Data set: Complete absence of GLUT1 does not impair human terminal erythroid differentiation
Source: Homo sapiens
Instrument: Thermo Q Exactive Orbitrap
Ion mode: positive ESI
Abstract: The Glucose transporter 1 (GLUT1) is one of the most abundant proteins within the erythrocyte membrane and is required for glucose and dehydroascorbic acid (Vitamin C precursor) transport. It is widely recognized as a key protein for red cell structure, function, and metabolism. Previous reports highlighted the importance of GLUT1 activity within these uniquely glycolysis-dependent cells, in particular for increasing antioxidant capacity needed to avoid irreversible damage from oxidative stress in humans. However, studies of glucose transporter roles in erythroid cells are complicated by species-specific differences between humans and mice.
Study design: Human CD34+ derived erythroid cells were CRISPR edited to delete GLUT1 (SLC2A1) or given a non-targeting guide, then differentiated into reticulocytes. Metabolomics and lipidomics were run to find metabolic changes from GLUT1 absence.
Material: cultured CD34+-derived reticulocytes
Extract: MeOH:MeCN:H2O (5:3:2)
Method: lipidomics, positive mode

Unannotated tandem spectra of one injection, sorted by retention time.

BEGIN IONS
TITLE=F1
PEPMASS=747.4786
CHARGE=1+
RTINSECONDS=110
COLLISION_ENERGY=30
59.0613 100
64.9397 16
71.0668 15
92.1050 31
209.9701 18
END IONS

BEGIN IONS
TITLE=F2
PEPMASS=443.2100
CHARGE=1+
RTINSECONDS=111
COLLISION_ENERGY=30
59.0611 85
67.0549 32
92.1006 44
195.9277 30
255.0168 89
263.0080 37
271.0114 38
273.0274 65
323.0804 100
341.0887 32
END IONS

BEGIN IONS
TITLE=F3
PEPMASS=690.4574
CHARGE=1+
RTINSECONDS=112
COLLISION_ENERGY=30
85.0289 20
92.1012 7
203.1069 7
221.1167 20
259.1691 100
259.1965 6
267.1213 10
277.1800 6
543.2913 14
599.3579 8
END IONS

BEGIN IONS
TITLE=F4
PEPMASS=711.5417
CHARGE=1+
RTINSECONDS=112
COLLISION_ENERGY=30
59.0612 100
76.0382 17
92.1040 70
98.0605 20
273.8778 20
377.3177 26
674.7695 21
END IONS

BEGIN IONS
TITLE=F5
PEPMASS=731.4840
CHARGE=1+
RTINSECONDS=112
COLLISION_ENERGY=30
51.0482 6
59.0612 100
92.1025 18
171.9491 8
201.8492 10
273.3368 9
546.5339 11
END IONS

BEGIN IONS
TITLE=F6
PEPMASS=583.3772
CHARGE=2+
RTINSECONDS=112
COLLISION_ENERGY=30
85.1008 29
92.1054 56
95.7253 30
120.1257 30
192.5194 33
222.4830 36
239.3323 28
342.5811 38
583.3737 100
END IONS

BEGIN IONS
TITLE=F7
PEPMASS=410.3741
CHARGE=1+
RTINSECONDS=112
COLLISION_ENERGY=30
59.0613 100
68.9186 6
92.1010 7
183.0299 7
END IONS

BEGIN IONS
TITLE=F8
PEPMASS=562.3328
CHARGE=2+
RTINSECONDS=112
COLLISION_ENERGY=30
98.3253 8
113.3259 8
126.3081 8
139.1118 11
162.4488 8
164.7062 7
184.0733 100
213.6480 8
223.4181 9
260.8242 7
END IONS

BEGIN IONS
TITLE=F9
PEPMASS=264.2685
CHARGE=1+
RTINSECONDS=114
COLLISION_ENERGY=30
55.0777 6
120.0199 11
161.0658 9
162.0672 10
180.0770 8
192.8418 7
264.2678 100
END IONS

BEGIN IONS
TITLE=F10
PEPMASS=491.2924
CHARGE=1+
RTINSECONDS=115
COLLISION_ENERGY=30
59.0611 100
88.8930 22
92.1003 22
92.1053 40
232.9276 21
267.0415 21
378.9116 23
END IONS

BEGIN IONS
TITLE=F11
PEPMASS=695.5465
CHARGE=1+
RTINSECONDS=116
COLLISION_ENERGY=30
59.0612 100
100.1126 6
184.0732 32
185.0763 5
321.2532 7
469.3073 7
525.3692 18
581.4308 16
637.4918 14
END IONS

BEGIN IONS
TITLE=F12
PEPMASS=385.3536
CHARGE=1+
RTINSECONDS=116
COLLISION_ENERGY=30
59.0612 100
61.5219 5
79.4708 5
92.1040 12
165.7573 5
196.3495 5
200.3683 5
236.5891 6
295.8747 6
321.5653 5
END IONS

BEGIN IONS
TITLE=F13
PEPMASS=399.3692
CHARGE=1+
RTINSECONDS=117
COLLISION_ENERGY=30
57.0709 4
59.0613 100
71.0862 4
92.0391 4
92.1041 13
173.0723 5
175.9854 4
287.1998 11
END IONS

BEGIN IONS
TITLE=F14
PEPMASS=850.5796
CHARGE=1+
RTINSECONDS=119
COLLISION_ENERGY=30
66.9650 5
86.0223 5
86.0969 6
92.1043 5
126.0716 5
184.0731 100
230.1721 4
306.1032 6
393.9834 5
END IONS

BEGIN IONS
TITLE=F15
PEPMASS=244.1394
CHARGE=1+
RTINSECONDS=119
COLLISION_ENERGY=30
92.1040 11
101.0087 30
101.9501 6
119.0191 100
124.0246 12
137.0293 28
142.0350 54
160.0452 13
161.0658 89
179.0759 37
END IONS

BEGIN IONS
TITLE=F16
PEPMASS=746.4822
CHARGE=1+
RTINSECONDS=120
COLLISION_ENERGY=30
92.1040 46
173.0809 51
184.0730 100
267.1230 46
321.1337 52
377.1934 50
395.2070 43
487.1958 50
543.2574 58
599.3224 63
END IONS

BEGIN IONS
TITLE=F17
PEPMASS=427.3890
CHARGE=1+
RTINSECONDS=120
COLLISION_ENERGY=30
59.0612 8
92.1012 7
92.1062 5
115.9273 5
171.1885 4
201.0916 4
238.2711 4
277.2416 4
281.7926 5
324.3259 100
END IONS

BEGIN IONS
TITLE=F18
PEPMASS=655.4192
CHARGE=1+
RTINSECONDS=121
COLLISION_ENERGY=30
59.0613 4
92.1012 5
92.1060 4
203.1067 7
259.1689 100
259.1965 3
294.6969 3
END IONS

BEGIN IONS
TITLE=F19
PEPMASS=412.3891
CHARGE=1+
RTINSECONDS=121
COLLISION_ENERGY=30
59.0612 100
END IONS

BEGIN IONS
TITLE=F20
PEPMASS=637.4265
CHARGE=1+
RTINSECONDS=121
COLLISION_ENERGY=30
59.0613 100
92.1038 49
127.9764 12
184.0735 35
216.0151 16
259.1698 18
295.9957 13
387.7289 14
END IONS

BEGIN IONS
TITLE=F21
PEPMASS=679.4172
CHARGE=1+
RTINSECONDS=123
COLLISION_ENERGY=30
92.1011 2
106.1053 1
184.0731 3
302.6750 2
328.0605 2
591.4203 1
679.4170 100
END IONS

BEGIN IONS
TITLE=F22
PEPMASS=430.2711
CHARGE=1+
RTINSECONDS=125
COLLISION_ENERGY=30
59.0612 28
133.0044 14
133.9889 14
151.0148 20
157.0041 12
174.0307 47
175.0154 17
192.0414 100
311.2943 20
372.2184 18
END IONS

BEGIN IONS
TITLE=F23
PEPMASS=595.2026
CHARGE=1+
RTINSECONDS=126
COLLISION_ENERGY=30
59.0612 100
62.0139 5
69.0392 5
321.0342 5
332.8397 5
362.9971 6
414.4326 6
530.5327 5
END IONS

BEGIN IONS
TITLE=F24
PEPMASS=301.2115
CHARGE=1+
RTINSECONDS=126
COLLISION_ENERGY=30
51.9380 19
55.9388 23
66.0965 19
72.9360 24
92.1037 100
127.9015 23
293.8286 24
295.8498 27
END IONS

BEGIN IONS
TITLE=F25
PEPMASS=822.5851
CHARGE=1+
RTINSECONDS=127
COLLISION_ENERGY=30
86.0969 5
92.1017 6
184.0732 100
521.3104 4
561.6412 4
786.0578 4
END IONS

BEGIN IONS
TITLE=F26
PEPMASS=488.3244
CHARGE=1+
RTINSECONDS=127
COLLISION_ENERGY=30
54.9824 11
59.0611 36
92.1056 34
113.1219 12
164.8539 13
174.0312 47
192.0414 100
231.9690 13
350.0733 15
372.2173 14
END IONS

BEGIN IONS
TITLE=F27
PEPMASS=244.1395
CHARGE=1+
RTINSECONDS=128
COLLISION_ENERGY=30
101.0090 27
119.0191 100
124.0242 6
137.0296 31
137.1404 4
142.0349 64
160.0452 13
161.0658 80
179.0761 38
184.0811 5
END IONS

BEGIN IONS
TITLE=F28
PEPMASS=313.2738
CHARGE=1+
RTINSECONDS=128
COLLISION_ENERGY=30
57.0709 47
63.0599 32
71.0861 40
81.0703 39
85.1018 37
91.0547 100
95.0861 52
149.0232 43
282.7732 33
313.2726 67
END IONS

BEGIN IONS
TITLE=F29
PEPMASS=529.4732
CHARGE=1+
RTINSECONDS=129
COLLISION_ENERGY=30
57.0708 11
59.0611 5
137.0596 17
175.1112 10
281.2948 100
529.4713 3
END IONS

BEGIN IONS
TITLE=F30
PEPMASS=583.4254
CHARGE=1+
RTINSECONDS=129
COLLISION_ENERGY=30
59.0118 5
59.0612 100
64.0585 5
69.9428 5
92.1028 15
93.9646 4
134.1548 4
139.8490 5
543.8005 6
END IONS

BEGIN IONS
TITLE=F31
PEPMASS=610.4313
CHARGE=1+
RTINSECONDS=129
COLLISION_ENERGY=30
79.9855 12
83.9098 14
92.1016 42
92.1068 13
151.0752 100
198.2052 12
198.2392 13
233.1481 15
256.7856 13
454.1638 17
END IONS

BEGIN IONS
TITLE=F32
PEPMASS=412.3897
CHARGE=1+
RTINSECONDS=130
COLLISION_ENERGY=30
59.0613 100
81.0257 5
92.1040 20
176.1222 6
203.8182 6
309.7523 6
END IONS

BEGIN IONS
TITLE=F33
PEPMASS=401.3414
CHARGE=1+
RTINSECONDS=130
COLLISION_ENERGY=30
59.0611 79
92.1050 63
117.9675 26
135.1162 27
141.0024 23
191.1059 40
329.6669 27
365.3248 34
383.3290 54
401.3400 100
END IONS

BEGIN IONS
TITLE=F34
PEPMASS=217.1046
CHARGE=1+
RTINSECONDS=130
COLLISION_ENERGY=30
92.1019 14
92.1072 6
114.0915 7
170.1225 4
175.9990 7
194.0096 9
217.1044 100
END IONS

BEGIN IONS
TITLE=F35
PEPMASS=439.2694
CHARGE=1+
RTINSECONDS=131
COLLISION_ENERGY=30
92.1010 28
96.9956 27
189.0940 32
211.0464 47
235.0812 39
251.0754 30
279.1084 65
303.1437 100
315.1797 34
371.2068 46
END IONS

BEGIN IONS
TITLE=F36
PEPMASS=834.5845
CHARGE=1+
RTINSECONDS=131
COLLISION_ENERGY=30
86.0969 9
92.1044 4
118.0778 4
160.1341 4
184.0732 100
256.0124 4
414.4157 5
511.4422 4
END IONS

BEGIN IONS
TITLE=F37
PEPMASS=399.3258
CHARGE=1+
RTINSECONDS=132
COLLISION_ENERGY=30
59.0612 74
92.1011 100
92.1072 43
104.0377 35
110.8519 28
122.0770 29
133.0978 37
186.1782 35
191.1062 38
399.3232 94
END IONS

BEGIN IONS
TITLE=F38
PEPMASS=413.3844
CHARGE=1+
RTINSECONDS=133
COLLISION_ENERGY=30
59.0612 100
92.0990 7
92.1049 11
215.2078 3
255.1165 4
337.7946 4
END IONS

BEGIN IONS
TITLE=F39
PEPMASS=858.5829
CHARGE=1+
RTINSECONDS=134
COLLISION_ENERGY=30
86.0970 17
92.1041 17
125.0012 5
132.0797 6
153.9432 5
184.0731 100
675.5183 49
799.5012 7
END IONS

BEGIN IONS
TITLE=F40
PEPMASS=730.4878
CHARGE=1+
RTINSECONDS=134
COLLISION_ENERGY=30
92.0996 25
92.1057 36
163.1115 18
184.0731 55
285.0568 17
323.1474 100
379.2098 54
415.1768 23
471.1992 21
583.3226 18
END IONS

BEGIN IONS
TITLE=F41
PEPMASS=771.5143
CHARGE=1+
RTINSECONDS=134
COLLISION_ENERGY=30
59.0612 100
79.9968 8
80.1006 8
92.1038 24
170.8659 9
184.0742 9
371.8344 9
436.4976 10
END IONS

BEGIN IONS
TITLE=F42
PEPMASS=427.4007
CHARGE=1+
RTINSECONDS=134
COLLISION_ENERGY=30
59.0612 100
92.1039 10
399.0783 7
424.3773 7
END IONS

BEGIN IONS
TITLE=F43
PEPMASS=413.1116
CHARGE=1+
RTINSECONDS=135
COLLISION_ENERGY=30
59.0613 100
73.0477 16
77.1040 14
92.1030 53
243.1728 16
328.9813 26
330.9962 21
371.0213 20
373.0441 34
END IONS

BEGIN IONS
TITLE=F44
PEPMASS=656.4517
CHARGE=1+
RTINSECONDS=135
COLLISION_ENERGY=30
219.1743 100
282.7744 26
454.9592 23
639.4255 33
END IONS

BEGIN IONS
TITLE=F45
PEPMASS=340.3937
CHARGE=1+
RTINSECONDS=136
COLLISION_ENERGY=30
92.1006 11
92.1056 9
98.8958 6
196.9273 7
230.9968 7
240.0972 7
305.9306 7
311.3115 7
340.3931 100
END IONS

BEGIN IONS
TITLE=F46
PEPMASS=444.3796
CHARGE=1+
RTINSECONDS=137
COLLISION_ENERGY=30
59.0613 100
92.1028 7
435.2674 3
END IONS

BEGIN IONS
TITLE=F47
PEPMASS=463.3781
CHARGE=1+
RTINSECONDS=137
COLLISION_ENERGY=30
57.0706 29
59.0612 100
69.0711 34
71.0862 26
128.8865 31
177.0914 75
211.2336 29
403.3561 39
END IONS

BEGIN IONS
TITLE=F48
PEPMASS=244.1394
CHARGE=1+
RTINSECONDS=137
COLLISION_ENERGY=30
101.0087 22
119.0192 87
124.0246 7
137.0295 20
142.0347 65
160.0454 13
161.0658 100
179.0763 51
181.1580 7
184.0822 7
END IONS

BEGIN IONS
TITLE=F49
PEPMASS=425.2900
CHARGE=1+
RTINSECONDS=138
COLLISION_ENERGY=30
58.0299 31
59.0612 44
92.1036 64
92.1187 34
145.1301 29
279.1075 73
306.9848 32
315.1809 81
383.2427 100
END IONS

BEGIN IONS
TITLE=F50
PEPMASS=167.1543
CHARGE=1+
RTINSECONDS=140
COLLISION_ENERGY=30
90.1161 2
92.0997 5
92.1050 7
106.1205 2
113.8950 2
121.1009 4
140.0170 2
149.0233 38
161.8367 3
167.1541 100
END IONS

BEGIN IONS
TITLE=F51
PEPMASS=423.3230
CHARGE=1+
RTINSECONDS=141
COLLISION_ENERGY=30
59.0612 45
92.1025 100
109.9976 24
423.3212 64
END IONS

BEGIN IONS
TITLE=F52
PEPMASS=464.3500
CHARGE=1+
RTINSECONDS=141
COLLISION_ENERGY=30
92.1007 4
92.1055 7
341.7503 3
370.9118 3
423.3229 100
END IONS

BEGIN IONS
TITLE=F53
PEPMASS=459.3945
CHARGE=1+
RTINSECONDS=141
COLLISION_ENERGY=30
59.0613 100
92.1016 11
338.9986 4
412.4804 4
END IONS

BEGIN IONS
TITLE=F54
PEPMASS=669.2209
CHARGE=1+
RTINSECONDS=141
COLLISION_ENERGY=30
59.0612 100
92.1009 11
103.9104 12
342.9830 12
577.4878 16
END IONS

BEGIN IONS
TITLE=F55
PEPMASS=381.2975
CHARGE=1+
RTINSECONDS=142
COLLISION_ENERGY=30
59.0613 24
92.1058 32
95.0860 28
107.9440 27
265.2719 52
350.8379 32
354.3030 32
381.2970 100
END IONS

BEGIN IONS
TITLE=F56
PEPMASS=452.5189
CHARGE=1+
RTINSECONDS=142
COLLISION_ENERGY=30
89.0601 3
92.0999 2
92.1049 6
194.2228 3
452.5186 100
END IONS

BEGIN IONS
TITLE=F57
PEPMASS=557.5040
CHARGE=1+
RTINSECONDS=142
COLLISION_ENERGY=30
57.0707 19
59.0611 38
137.0598 26
309.3264 100
557.5056 12
END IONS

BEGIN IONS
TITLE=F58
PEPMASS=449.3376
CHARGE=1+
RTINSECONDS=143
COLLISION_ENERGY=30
59.0612 100
69.0106 3
92.1006 5
92.1055 8
242.8583 4
299.0455 4
360.6739 4
403.3651 5
END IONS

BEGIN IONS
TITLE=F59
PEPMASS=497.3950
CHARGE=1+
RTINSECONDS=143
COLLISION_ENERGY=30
57.3681 3
59.0612 100
73.8632 3
80.5189 4
81.0362 3
83.7828 3
END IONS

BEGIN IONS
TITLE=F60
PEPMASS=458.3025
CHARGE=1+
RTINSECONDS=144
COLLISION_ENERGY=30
59.0612 55
92.0998 20
92.1058 37
133.0046 22
133.9888 21
151.0147 18
157.0062 19
173.0335 18
174.0305 40
192.0416 100
END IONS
